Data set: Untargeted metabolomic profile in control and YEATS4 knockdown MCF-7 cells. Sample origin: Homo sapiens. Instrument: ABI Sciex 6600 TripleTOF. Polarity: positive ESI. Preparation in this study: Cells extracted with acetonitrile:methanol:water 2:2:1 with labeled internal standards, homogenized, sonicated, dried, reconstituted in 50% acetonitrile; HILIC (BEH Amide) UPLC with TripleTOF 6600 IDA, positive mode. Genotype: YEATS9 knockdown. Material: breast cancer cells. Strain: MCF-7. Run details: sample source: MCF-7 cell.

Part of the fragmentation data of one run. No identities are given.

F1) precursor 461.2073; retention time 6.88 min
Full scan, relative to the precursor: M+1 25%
70.068	7
104.111	71
123.056	7
129.114	10
143.040	7
216.143	7
243.103	7
258.121	100
303.356	7
309.166	7

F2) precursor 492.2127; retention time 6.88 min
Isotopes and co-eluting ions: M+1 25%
57.033	40
73.030	60
85.032	80
115.041	100
133.056	80
145.055	60
163.069	60
241.082	60
258.112	80
295.113	60

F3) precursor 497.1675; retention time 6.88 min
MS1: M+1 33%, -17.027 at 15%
51.896	5
97.031	5
110.960	5
122.081	5
123.061	15
136.062	5
218.756	10
335.103	10
355.163	10
497.163	100

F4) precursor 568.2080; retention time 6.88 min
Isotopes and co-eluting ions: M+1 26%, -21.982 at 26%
136.061	2
177.046	3
245.064	4
421.119	3
438.109	3
439.095	3
493.126	3
497.176	4
550.142	3
568.214	100

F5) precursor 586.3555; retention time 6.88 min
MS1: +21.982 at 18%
57.058	3
70.071	3
285.186	8
318.943	5
387.153	5
472.016	5
472.291	5
550.202	5
568.210	35
586.356	100

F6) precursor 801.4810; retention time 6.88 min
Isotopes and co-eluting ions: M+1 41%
61.962	1
72.082	1
86.941	1
87.078	1
90.922	1
147.083	2
426.997	2
586.363	6
654.461	2
801.475	100

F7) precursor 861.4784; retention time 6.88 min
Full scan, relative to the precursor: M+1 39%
180.109	4
184.847	4
267.133	4
272.140	4
309.784	4
324.064	4
357.080	7
418.881	7
801.483	60
861.478	100

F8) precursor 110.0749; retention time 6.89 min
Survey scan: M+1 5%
49.058	6
52.982	6
56.050	100
59.057	6
66.036	25
81.052	13
82.057	32
83.063	88
93.050	32
110.075	19

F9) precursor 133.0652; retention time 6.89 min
42.034	16
43.019	16
44.014	8
46.031	8
53.027	8
62.931	8
70.029	33
74.027	100
74.874	16
78.081	16

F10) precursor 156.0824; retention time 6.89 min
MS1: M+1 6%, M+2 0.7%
56.050	10
66.035	2
68.051	5
81.047	8
82.056	17
83.063	65
93.047	40
95.062	8
110.075	100

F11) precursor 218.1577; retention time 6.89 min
56.050	13
81.045	13
82.056	35
83.063	89
84.083	100
85.030	11
93.047	37
95.062	13
110.075	81
130.089	11

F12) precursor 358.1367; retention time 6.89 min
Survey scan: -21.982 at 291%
70.067	17
84.081	11
123.056	100
143.036	45
225.091	11
238.094	11
243.101	39
313.112	17
341.114	17
358.141	62

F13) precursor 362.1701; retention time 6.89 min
72.083	76
98.986	45
123.060	100
134.052	60
136.067	45
147.087	45
183.120	45
201.134	93
245.086	45
344.092	45

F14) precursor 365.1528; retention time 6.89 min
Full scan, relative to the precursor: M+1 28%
56.052	27
84.044	27
102.059	27
114.057	41
130.052	27
132.071	27
136.066	27
137.067	41
154.057	27
216.098	100

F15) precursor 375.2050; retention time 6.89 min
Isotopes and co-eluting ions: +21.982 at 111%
84.082	100
102.059	80
125.071	20
129.111	40
130.090	80
133.064	40
147.117	40
201.132	40
230.140	40
258.153	40

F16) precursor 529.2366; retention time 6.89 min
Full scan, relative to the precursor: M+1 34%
97.031	8
123.063	4
146.073	4
180.092	100
182.062	12
227.114	4

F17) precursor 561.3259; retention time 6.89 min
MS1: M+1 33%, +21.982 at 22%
97.033	14
136.067	21
155.086	28
180.088	28
252.148	21
310.189	28
349.194	28
407.245	100
446.248	28
561.330	49

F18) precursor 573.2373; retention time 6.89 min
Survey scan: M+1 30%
86.098	13
115.044	13
130.057	13
147.078	100
189.082	13
225.096	34
273.122	74
291.124	40
309.143	20
555.227	27

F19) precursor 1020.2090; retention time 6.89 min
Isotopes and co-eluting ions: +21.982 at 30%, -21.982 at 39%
48.950	17
57.899	17
147.078	34
273.122	34
380.693	34
564.071	100
664.146	34
673.140	34
686.146	84
880.111	34

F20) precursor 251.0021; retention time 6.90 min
59.051	10
74.063	10
84.046	15
124.083	10
130.056	15
152.071	10
158.956	96
176.969	15
196.974	31
223.988	100

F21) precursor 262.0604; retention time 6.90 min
60.057	13
70.067	43
71.076	10
84.048	13
86.099	36
116.073	13
130.052	16
184.973	100
202.986	13
244.052	13

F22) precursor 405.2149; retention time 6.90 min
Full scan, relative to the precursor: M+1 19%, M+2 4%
84.083	58
102.059	100
129.105	81
130.090	44
147.116	77
240.143	29
241.091	16
258.155	77
276.166	27
387.202	20

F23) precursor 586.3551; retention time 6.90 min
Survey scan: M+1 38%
70.067	5
78.874	5
84.082	9
129.106	13
147.116	9
258.150	7
276.168	7
285.174	7
405.228	9
586.349	100

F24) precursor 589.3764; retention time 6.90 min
66.098	11
71.069	11
102.088	11
109.118	11
487.723	23
509.097	23
566.376	23
572.341	23
586.362	75
589.378	100

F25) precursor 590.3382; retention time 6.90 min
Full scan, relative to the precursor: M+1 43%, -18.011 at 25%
84.086	10
228.176	10
234.146	10
240.110	15
258.116	10
357.200	20
393.918	10
461.100	10
572.234	10
590.341	100

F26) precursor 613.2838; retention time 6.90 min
177.042	30
186.081	45
204.102	30
217.119	30
248.151	59
355.094	74
409.101	59
484.135	100
590.323	45
595.179	45

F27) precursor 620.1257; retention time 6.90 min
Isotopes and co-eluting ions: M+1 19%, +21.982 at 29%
86.096	5
97.030	5
136.064	41
347.018	5
348.087	100
355.091	8
428.042	5
470.058	5
566.101	5
584.101	11

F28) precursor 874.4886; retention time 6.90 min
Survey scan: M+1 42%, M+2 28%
244.178	1
348.092	1
357.269	1
562.023	1
734.064	2
752.054	3
753.049	1
856.469	2
871.858	1
874.491	100

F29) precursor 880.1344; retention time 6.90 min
341.729	8
360.205	8
361.248	8
568.032	15
586.056	100
708.116	19
740.112	11
758.090	11
874.499	88
880.139	11

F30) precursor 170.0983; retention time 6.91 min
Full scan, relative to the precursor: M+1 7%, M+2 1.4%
56.050	8
67.045	4
68.050	17
81.045	7
83.064	65
95.062	11
96.072	36
97.080	19
109.077	22
124.091	100
